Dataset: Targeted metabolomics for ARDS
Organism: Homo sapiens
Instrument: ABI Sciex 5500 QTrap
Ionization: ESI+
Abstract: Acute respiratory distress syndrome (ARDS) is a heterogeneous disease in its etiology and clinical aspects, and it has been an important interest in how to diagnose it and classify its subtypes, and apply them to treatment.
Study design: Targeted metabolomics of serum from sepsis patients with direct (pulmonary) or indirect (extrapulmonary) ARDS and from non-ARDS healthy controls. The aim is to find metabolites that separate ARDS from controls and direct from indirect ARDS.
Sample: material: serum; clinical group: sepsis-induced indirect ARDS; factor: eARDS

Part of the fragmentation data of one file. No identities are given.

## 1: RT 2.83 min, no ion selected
strong (>30%): 521.50 786.50 794.20 807.00 811.80

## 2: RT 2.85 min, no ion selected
strong (>30%): 592.70 703.50 730.90 735.80 760.30
medium (5-30%): 554.40 758.60 763.60 782.50 786.30 791.80 809.60 840.60

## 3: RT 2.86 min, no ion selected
strong (>30%): 758.60 786.70 806.40 814.10 834.40

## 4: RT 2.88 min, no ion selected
strong (>30%): 574.10 704.70 722.50 761.70 782.20 813.70 814.00
medium (5-30%): 695.30 722.90 758.35 758.60 785.30 785.60 788.60 794.70 811.50

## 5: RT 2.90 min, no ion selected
strong (>30%): 703.50 732.70 758.60 760.00 770.60 786.60
medium (5-30%): 760.50 760.70 806.50

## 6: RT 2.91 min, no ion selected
strong (>30%): 748.80 758.40 759.80 761.50 770.70 787.70 806.40 827.90 846.70

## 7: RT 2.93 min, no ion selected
strong (>30%): 675.60 703.90 759.40 760.60 761.00 782.60 783.40 789.60 815.80 825.10

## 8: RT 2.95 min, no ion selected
strong (>30%): 735.60 760.55 785.70 786.60 788.10 788.40 846.50 854.80

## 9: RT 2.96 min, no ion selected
strong (>30%): 759.36 806.80 810.70 833.50 836.30
medium (5-30%): 758.40 760.70 787.60

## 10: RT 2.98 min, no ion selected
strong (>30%): 806.60
medium (5-30%): 812.80 867.20
